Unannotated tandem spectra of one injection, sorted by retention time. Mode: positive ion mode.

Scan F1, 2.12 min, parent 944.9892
325.2327 50
676.3218 63
750.0967 53
806.6365 100

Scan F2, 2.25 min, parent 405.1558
127.0368 18
130.0677 21
158.0616 100
176.0701 86
177.0755 4
185.1003 4
192.0449 4
238.0322 5
302.0949 22
303.0924 5

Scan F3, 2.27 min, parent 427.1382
120.0872 7
149.0213 8
164.0041 9
165.0140 10
199.0616 21
200.0662 8
324.0765 14
340.0698 100
341.0729 22
342.0712 10

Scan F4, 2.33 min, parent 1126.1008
159.0889 4
188.0732 66
189.0772 14
203.0546 6
205.0966 100
206.1003 15
227.0801 5
249.0622 4
922.0176 12
923.0018 5

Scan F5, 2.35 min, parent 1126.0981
146.0648 17
188.0726 83
189.0757 13
205.0975 100
206.0973 23
227.0803 6
894.4752 5
922.0065 14
922.9861 6
943.9851 5

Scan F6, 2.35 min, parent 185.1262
90.0526 9
91.0587 50
115.0570 100
117.0635 14
118.0701 48
128.0658 11
140.0503 11
142.0672 51
143.0769 48
144.0814 13

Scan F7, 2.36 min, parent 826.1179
136.0624 7
159.0998 12
188.0720 69
205.1005 15
249.0665 8
578.6044 6
601.2790 6
622.0278 100
623.0506 10
682.4598 6

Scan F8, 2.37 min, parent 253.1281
95.0670 7
108.0566 5
161.0121 7
198.9329 17
206.0418 8
208.9256 7
216.9396 14
234.9515 100
235.9473 9
236.9388 16

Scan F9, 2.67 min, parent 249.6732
86.0994 21
110.0749 17
115.0909 9
116.0743 26
140.0810 23
158.0994 17
171.0965 9
175.1198 100
194.1289 9
203.9368 12

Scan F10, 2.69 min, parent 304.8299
84.0504 25
84.0876 33
102.0615 33
110.0757 100
129.1053 32
130.0880 28
147.1132 29
166.0621 31
220.1060 43
223.1574 24

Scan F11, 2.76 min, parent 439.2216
110.0747 80
143.1190 91
171.1170 25
215.1383 100
221.1020 28
227.1035 34
267.1071 38
356.1474 35
396.1519 32
424.1458 23

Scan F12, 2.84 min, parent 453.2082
110.0759 14
120.0833 65
156.0769 13
175.1214 20
177.1059 100
205.0983 64
206.1064 13
213.1218 13
255.1523 30
343.2067 31

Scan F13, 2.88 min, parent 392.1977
110.0770 27
120.0841 100
129.1039 63
147.1157 20
167.1201 14
187.1081 16
225.1039 19
237.1348 17
245.1111 14
282.1201 16

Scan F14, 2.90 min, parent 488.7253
120.0845 100
121.0881 13
177.1040 12
191.1200 12
255.1441 21
272.1692 12
276.1327 24
343.2080 22
344.2122 8
458.2366 16

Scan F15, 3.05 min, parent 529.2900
129.1038 26
141.1058 14
183.1526 13
187.1073 57
229.1547 100
230.0773 56
230.1507 31
231.0954 28
242.1479 15
300.1889 15

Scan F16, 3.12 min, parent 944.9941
157.1019 34
185.0787 32
204.0813 66
671.9821 35
776.8307 34
777.6302 32
795.7994 33
824.7153 44
897.2489 36
944.9904 100

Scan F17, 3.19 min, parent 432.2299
133.0904 19
159.0771 22
173.1291 22
185.1662 83
199.1087 17
227.1027 50
229.1552 100
230.1561 60
318.1671 20
329.1796 20

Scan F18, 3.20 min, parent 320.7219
84.0867 21
86.1020 19
129.1046 34
130.0863 24
143.1208 54
147.1153 46
199.1810 16
226.1525 25
244.1662 100
245.1729 16

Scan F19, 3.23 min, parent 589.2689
86.1003 19
116.0746 11
157.1357 100
185.1290 78
185.1639 9
186.1308 8
268.0821 13
284.1931 9
497.2053 20
587.3232 7

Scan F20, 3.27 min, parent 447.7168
86.1009 18
110.0761 37
155.0838 14
178.0623 27
187.1079 16
195.0886 100
243.1326 19
244.1269 81
245.1386 13
308.1672 15

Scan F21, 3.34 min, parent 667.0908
143.1207 21
171.1152 23
215.1036 18
227.0674 55
245.0760 31
258.1089 23
288.1165 30
316.1129 100
317.1219 17
387.1460 40

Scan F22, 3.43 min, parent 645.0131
161.0927 66
171.0782 50
201.1298 48
228.1333 52
230.1004 53
270.1081 52
385.2086 56
416.2103 66
528.2974 50
645.0112 100

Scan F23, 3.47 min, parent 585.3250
202.0820 11
230.0769 100
230.1526 33
243.1377 12
300.1899 23
343.1570 12
428.2874 14
528.2357 11
528.3083 10
529.3354 12

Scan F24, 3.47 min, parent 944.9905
102.0620 39
316.1202 35
323.1467 31
387.1537 43
710.6831 34
831.0683 35
848.6957 34
851.1069 33
902.8860 32
944.9911 100

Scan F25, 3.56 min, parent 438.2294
116.0745 14
120.0862 18
132.0590 11
147.0458 34
170.0611 13
204.1030 45
215.1347 12
221.1307 16
229.1565 13
292.2024 100

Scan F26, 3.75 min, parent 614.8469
86.1013 11
201.0875 10
201.1232 11
228.1327 10
229.1209 25
229.1555 14
231.0982 11
244.1296 100
261.1562 10
369.1776 11

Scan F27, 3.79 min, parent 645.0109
120.0799 33
229.0992 43
240.1170 36
416.2149 42
417.1363 36
625.2513 42
642.3471 100
642.3848 42
643.3424 51
645.0179 81

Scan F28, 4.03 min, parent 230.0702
105.0374 100
106.0417 12
149.0628 45
150.0639 20
160.9912 10
179.0051 12
191.9459 6
197.0163 11
215.0225 49
216.0254 15

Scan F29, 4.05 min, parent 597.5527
129.1079 9
199.1074 11
217.0790 10
221.1306 100
222.1243 8
226.1224 12
233.0770 16
249.1230 22
300.1901 8
331.1545 16

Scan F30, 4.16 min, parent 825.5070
110.0752 11
120.0864 17
136.0825 12
227.1760 17
284.1236 25
285.1259 13
397.2098 26
486.2545 100
487.2642 18
599.3551 11

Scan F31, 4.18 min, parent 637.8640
86.1033 11
171.1527 10
199.1471 15
199.1796 51
227.1761 100
228.1759 11
326.2428 61
327.2470 11
362.2072 8
397.3151 12

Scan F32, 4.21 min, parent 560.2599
86.1020 10
110.0766 13
120.0830 4
129.0952 4
136.0792 10
301.1544 5
369.8094 4
540.2222 6
558.2402 5
560.2617 100

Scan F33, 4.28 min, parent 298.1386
107.0867 10
131.0887 14
155.0885 11
163.9699 49
173.1378 12
175.1120 18
181.9834 62
199.9921 100
218.0019 41
272.9876 10

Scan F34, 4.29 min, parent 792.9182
337.2519 7
462.2708 18
463.2703 6
480.2750 100
481.2819 21
482.2752 11
498.2910 14
520.2697 8
538.2792 51
539.2821 12

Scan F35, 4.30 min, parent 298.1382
95.0898 9
105.0723 6
145.1041 8
157.1054 10
159.1184 6
163.9724 38
181.9810 36
199.1471 8
199.9913 100
218.0001 47

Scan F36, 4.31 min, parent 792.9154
337.2502 7
462.2680 27
463.2743 12
480.2769 100
481.2799 34
482.2866 10
498.2861 16
516.2962 7
538.2771 67
539.2815 15

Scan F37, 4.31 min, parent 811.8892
462.2648 18
463.2729 9
480.2776 77
481.2787 18
498.2961 15
520.2678 11
538.2791 100
539.2855 19
554.2426 19
794.9005 10

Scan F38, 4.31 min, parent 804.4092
126.0244 11
355.2665 11
462.2644 33
463.2712 14
480.2751 100
481.2786 25
482.2784 18
498.2864 18
538.2765 51
539.2902 13

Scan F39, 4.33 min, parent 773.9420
126.0234 6
462.2612 18
463.1813 5
463.2726 5
480.2744 100
481.2758 32
482.2815 14
498.2842 23
499.2896 8
516.2942 6

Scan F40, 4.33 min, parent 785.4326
126.0243 10
462.2622 26
480.2762 98
481.2821 38
482.2784 10
498.2847 26
499.2868 8
516.3024 11
538.2790 100
539.2868 22

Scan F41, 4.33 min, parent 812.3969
462.2610 12
480.2746 53
481.2831 20
498.2842 12
502.2631 10
538.2768 100
539.2814 23
554.2520 15
560.2578 8
812.3906 15

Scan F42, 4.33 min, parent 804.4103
126.0248 10
462.2670 26
480.2798 100
481.2832 32
498.2839 28
516.3007 12
520.2656 10
538.2802 54
539.2792 15
560.2520 13

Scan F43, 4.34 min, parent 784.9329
126.0272 9
462.2647 18
480.2758 100
481.2769 32
498.2896 23
499.2874 12
516.2993 9
536.2615 11
538.2774 82
539.2838 20

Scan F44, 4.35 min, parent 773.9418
302.1527 4
355.2640 4
462.2679 23
480.2756 100
481.2796 33
482.2672 7
496.2684 6
498.2864 20
499.2944 8
516.2991 9

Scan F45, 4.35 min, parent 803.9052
462.2662 28
463.2747 9
480.2776 100
481.2800 30
482.2768 16
498.2898 12
536.2680 9
538.2804 37
539.2831 18
560.2578 9

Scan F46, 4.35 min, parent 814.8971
462.2659 11
480.2765 44
481.2795 15
520.2650 12
536.2696 12
538.2793 100
539.2842 18
554.2489 11
560.2633 10
812.8834 10

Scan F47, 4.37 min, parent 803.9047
126.0243 14
462.2675 34
463.2711 13
480.2767 100
481.2787 30
498.2880 15
536.2628 15
538.2793 48
539.2878 21
560.2581 21

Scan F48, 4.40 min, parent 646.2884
199.1798 9
227.1751 12
326.2516 7
552.2242 19
553.2383 13
554.2451 100
555.2455 21
570.2379 10
572.2549 41
573.2515 10

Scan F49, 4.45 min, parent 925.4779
185.1330 4
215.1195 2
215.1420 3
538.2751 3
552.2432 2
560.2767 3
572.2408 3
906.4783 6
922.0134 100
923.0148 37

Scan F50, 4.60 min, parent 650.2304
536.2311 3
554.2428 100
555.2466 33
556.2452 10
557.2556 3
572.2534 13
573.2560 4

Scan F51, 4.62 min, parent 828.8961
462.2708 17
538.2729 24
539.2826 7
554.2414 11
560.2610 100
561.2577 29
562.2642 10
570.2165 9
826.4154 11
826.8919 7

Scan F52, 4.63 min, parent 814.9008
462.2657 32
480.2730 20
498.2911 21
516.2953 12
520.2693 9
538.2795 100
539.2842 29
540.2798 11
554.2460 11
814.8965 8

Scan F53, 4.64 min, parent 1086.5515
462.2676 20
480.2692 25
498.2909 22
516.2998 37
533.3235 33
538.2802 100
539.2772 33
1053.5483 22
1069.5336 60
1070.5491 30

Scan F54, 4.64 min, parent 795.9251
337.2479 13
462.2629 95
463.2687 33
480.2751 73
481.2764 19
498.2852 50
499.2862 15
516.2958 24
538.2781 100
539.2816 20

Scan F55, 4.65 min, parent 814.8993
462.2628 23
480.2745 15
498.2867 24
499.2928 9
516.3018 10
520.2694 11
538.2792 100
539.2834 28
540.2797 12
554.2454 9

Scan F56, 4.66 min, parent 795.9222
462.2647 98
463.2694 33
480.2760 52
481.2846 21
498.2876 45
499.2911 17
516.3006 24
538.2802 100
539.2866 24
560.2564 12

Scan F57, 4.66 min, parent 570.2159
253.1957 14
516.1852 100
517.1873 21
518.1824 25
534.1898 54
552.2094 31
553.2098 18
554.2444 23
555.2476 15
570.2181 30

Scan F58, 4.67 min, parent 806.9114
462.2651 100
463.2659 35
480.2747 33
481.2744 20
498.2900 24
516.2977 22
538.2786 67
539.2809 35
554.2434 23
560.2646 26

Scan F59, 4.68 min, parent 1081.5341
462.2699 18
480.2751 28
498.2849 44
516.2968 47
533.3255 35
538.2811 100
539.2759 20
1053.5664 17
1077.5399 19
1081.5260 39

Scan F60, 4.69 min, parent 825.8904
538.2795 47
539.2745 18
554.2473 19
560.2600 100
561.2644 21
822.8894 13
823.3800 15
823.8842 11
824.3845 12
825.8834 11

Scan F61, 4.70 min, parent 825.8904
480.2758 18
538.2813 56
539.2836 24
554.2491 24
560.2606 100
561.2549 16
561.2837 30
822.8846 23
823.3658 20
823.8997 17

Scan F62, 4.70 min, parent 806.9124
462.2646 77
463.2662 53
480.2757 56
481.2767 26
498.2850 44
516.2974 45
538.2784 100
539.2824 49
554.2454 34
560.2640 49

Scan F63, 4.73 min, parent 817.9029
462.2638 22
498.2832 8
516.2991 11
520.2667 9
538.2782 100
539.2857 24
540.2767 7
554.2460 14
555.2408 8
560.2559 26

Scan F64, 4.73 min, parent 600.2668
263.1368 15
424.4785 4
546.2450 4
554.1873 10
554.2441 100
554.7431 19
555.2489 33
556.2504 11
558.2505 4
572.2521 8

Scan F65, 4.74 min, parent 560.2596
242.0051 2
337.2515 3
506.2284 5
524.2374 5
554.2455 10
555.2448 4
556.2505 2
557.2452 2
558.2388 8
560.2604 100

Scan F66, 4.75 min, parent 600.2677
227.1830 4
263.1434 10
520.2680 6
554.2458 100
554.7358 13
555.2482 32
555.7526 5
556.2480 17
572.2592 5
574.2651 5

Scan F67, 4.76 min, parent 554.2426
148.0051 6
413.2704 2
484.2474 2
500.2097 3
502.2570 2
518.2219 5
536.2318 17
537.2372 5
538.2471 2
554.2438 100

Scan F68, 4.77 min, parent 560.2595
244.0264 2
337.2562 4
338.2473 2
506.2298 3
516.1821 2
524.2397 4
554.2465 15
555.2481 3
558.2450 5
560.2609 100

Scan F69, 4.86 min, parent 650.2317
110.0753 5
185.1649 4
187.1420 3
536.2308 3
554.2447 100
555.2448 35
556.2426 14
557.2515 3
572.2545 15
573.2639 7

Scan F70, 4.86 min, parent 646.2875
110.0715 3
129.1033 3
185.1673 4
187.1479 3
536.2261 3
554.2440 100
555.2455 19
556.2530 10
558.2325 3
572.2569 12

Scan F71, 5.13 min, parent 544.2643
95.0150 11
253.0904 7
327.0840 7
337.2458 7
489.2188 7
518.2224 8
523.2404 9
538.2385 14
542.2534 20
544.2647 100

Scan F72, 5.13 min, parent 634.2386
396.8347 7
520.2407 8
538.1572 7
538.2496 100
539.2505 31
540.2583 7
541.2489 11
554.2370 12
556.2596 29
557.2537 9

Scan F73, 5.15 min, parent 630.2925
161.1025 10
189.0852 10
355.2669 11
431.2745 9
465.2485 15
508.5297 9
538.2462 100
539.2530 28
540.2548 13
556.2552 25

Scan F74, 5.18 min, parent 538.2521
148.0064 65
359.2365 6
395.2528 12
413.2649 11
484.2458 16
502.2255 21
520.2393 46
521.2447 9
536.2514 7
538.2508 100

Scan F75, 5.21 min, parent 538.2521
148.0062 92
395.2567 16
413.2668 12
484.2455 10
485.2474 9
502.2302 29
503.2594 12
520.2363 40
521.2505 15
538.2502 100

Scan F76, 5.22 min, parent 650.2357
120.0817 7
199.1068 8
201.1203 12
402.2704 6
538.2509 12
554.2480 100
555.2437 45
556.2363 11
557.2316 10
572.2440 9

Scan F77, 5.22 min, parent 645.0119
139.0692 10
173.1279 8
213.1577 11
409.1828 9
540.2530 10
554.2383 100
555.2390 33
572.2643 11
608.6208 10
645.0110 11

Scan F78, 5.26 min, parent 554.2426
101.0744 6
148.0127 5
257.0776 5
366.9224 5
475.3324 6
484.2437 6
536.2287 21
537.2388 5
551.3424 5
554.2459 100

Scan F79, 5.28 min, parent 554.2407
148.0083 9
183.0662 4
377.2238 5
412.1091 4
475.3326 5
500.2088 5
536.2358 16
537.2399 9
538.2375 7
554.2468 100

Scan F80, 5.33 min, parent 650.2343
120.0846 9
451.3195 6
472.1838 7
479.5164 6
540.2287 6
554.1785 7
554.2445 100
555.2446 32
557.2444 15
572.2518 9

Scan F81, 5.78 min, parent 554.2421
148.0899 6
171.1205 6
269.1415 6
325.0450 6
346.9834 7
370.8857 8
436.8185 9
520.2687 8
536.2342 10
554.2426 100

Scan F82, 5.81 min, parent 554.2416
182.0776 6
243.2085 7
307.1516 7
363.8726 7
372.3385 6
448.8722 6
518.2261 8
519.2427 7
537.2269 8
554.2438 100

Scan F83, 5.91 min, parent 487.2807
86.1021 8
123.1165 7
146.9830 100
164.9921 9
184.0734 9
240.0996 7
285.2404 86
286.2376 7
307.2229 11
431.2137 78

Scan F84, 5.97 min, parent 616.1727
184.0734 6
188.0941 24
220.0362 9
311.2582 41
312.2587 15
337.2018 7
556.1740 7
557.1602 38
614.1820 9
616.1735 100

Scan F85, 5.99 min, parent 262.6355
86.1025 19
104.1115 41
112.9931 16
131.0067 20
149.0131 26
167.0250 18
184.0760 100
190.9667 20
216.9781 46
228.9812 21

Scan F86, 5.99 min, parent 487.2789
104.1110 49
146.9838 5
240.0996 3
285.2405 12
431.2142 100
432.2168 6
450.2273 3
450.2954 13
457.7436 4
487.2809 11

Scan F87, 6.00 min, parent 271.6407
104.1110 32
112.9957 14
136.9329 11
149.0153 9
172.9525 13
184.0745 100
190.9622 12
198.9684 9
216.9774 35
228.9794 15

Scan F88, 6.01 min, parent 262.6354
104.1115 39
112.9935 15
154.9373 12
167.0228 16
172.9575 16
184.0752 100
190.9626 31
198.9728 15
216.9783 54
228.9801 16

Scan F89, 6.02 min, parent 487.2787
104.1114 46
105.1154 3
146.9844 5
240.0975 3
285.2416 13
431.2147 100
432.2201 6
450.2971 11
451.3022 3
487.2791 5

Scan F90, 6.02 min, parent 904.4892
104.1114 13
431.2140 17
432.2190 4
490.2889 100
491.2919 22
492.2979 5

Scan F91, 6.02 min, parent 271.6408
104.1119 46
125.0038 16
131.0063 24
149.0139 23
181.0279 16
184.0746 100
190.9653 15
216.9761 33
228.9777 15
244.0208 16

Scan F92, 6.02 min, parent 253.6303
104.1109 58
112.9966 22
131.0054 16
154.9441 19
162.9494 15
184.0745 100
190.9623 38
198.9697 22
216.9794 63
228.9778 27

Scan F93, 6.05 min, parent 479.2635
104.0860 7
104.1110 51
105.1125 8
184.0750 100
311.2605 18
335.2439 9
335.2625 12
336.2632 9
447.1721 9
462.2955 11

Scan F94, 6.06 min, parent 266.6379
86.1018 19
104.1115 29
125.0021 59
154.9435 23
180.9556 19
184.0760 100
190.9648 42
198.9692 24
216.9764 31
258.0426 19

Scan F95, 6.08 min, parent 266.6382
104.1113 25
125.0026 45
136.9343 12
172.9538 10
181.0265 17
184.0742 100
190.9633 28
198.9689 10
216.9796 29
240.0972 14

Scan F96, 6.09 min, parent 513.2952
86.1040 11
104.1110 41
146.9837 83
184.0740 65
185.0817 6
240.0982 10
311.2563 66
333.2338 7
457.2308 100
462.2698 9

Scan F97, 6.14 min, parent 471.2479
104.1114 8
184.0746 31
311.2576 22
413.2036 12
431.2151 100
432.2187 4
447.1804 36
448.1830 10
465.1870 5
468.3073 5

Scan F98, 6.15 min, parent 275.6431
104.1119 23
125.0054 32
184.0746 100
190.9619 25
214.9415 47
216.9792 26
228.9768 23
237.9873 23
240.0990 27
256.0076 38

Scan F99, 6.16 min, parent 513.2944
104.1112 51
146.9842 5
311.2563 10
457.2299 100
458.2331 7
476.2437 4
476.3103 14
477.3145 4
483.7583 6
513.2962 16

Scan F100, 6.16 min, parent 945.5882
104.1110 9
184.0746 12
452.3128 4
476.3097 3
494.3220 100
495.3249 26
496.3286 5
516.3010 3

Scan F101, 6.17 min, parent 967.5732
104.1111 28
184.0759 5
457.2301 11
458.2319 4
474.2934 8
494.3235 20
495.3203 9
516.3046 100
517.3051 28
518.3163 8

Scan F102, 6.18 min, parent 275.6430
104.1114 36
125.0020 25
162.9510 21
184.0743 100
214.9422 44
216.9796 37
237.9914 24
256.0001 61
270.9683 23
274.0127 25

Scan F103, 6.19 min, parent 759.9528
104.1104 78
105.1159 7
457.2285 16
494.3188 15
495.3213 6
504.3024 6
513.2993 6
516.3043 100
517.3069 24
759.9518 12

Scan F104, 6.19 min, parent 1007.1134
104.1102 23
105.1141 2
494.3222 20
495.3163 4
508.3328 3
516.2318 2
516.3037 100
517.3060 19
518.3068 3
1007.1223 4

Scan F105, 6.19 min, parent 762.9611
104.1108 69
184.0753 8
457.2305 13
458.2320 6
494.3205 12
513.8026 4
516.3036 100
517.3082 22
518.3137 4
759.9568 5

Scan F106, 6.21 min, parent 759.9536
104.1117 100
105.1147 13
140.0716 7
184.0759 19
457.2231 7
475.1687 7
476.3114 7
494.3214 15
516.3037 70
517.3005 22

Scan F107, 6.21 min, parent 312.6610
104.1114 13
125.0037 8
149.0166 16
163.0157 8
167.0224 8
184.0752 100
185.0756 8
216.9793 16
240.0965 18
258.0345 13

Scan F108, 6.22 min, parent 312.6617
104.1110 43
112.9954 11
149.0147 16
172.9532 9
184.0740 100
198.9703 9
216.9790 38
228.9796 29
234.9902 12
240.0964 12

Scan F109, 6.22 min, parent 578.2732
86.1002 8
104.1115 100
184.0730 9
216.9774 21
311.1890 11
417.1705 9
447.1773 17
473.1877 14
476.2398 34
532.2657 12

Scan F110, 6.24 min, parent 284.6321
104.1119 68
125.0035 29
149.0151 19
167.0263 13
184.0741 100
190.9652 30
192.9638 17
216.9777 53
228.9760 24
246.9878 13

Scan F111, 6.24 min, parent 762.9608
104.1098 54
457.2306 12
458.2268 6
459.2184 6
476.3107 5
494.3191 23
516.3033 100
517.3074 25
518.3092 6
759.9537 10

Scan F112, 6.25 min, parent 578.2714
86.1006 11
104.1099 100
105.1126 17
184.0761 31
216.9789 16
311.1917 14
329.1978 15
417.1667 17
473.1983 13
476.2403 23

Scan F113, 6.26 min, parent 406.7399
86.1035 14
104.1124 30
184.0756 100
240.1006 48
254.9996 20
301.1444 23
311.1877 17
319.1593 62
329.2021 15
337.1663 53

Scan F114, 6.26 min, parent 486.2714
104.1103 28
184.0751 100
185.0754 38
186.0806 9
299.2510 5
311.2581 5
435.1814 6
453.1972 6
483.3218 18
484.3151 5

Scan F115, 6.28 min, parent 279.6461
104.1117 27
125.0031 14
149.0143 11
181.0272 14
184.0753 100
185.0790 10
190.9639 14
216.9787 27
228.9788 18
240.0991 20

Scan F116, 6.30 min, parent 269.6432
86.1023 13
105.1160 18
131.0049 41
149.0129 21
180.9631 13
184.0751 100
190.9639 30
210.9704 18
216.9782 24
228.9779 31

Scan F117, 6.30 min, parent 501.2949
104.1114 61
146.9845 8
184.0732 4
299.2576 12
361.2705 7
443.2559 4
445.2314 100
446.2354 8
464.3112 8
501.2929 3

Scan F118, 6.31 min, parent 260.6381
86.1012 15
104.1120 75
112.9937 14
162.9536 15
172.9551 14
184.0746 100
190.9628 37
198.9681 14
216.9794 57
228.9776 18

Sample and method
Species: Mus musculus
Mass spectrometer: maXis 4G
Sample: material: colon; extract: methanol-water (7:3); treatment: PLT bile acid gavage
Data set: Bile acids gavage experiment
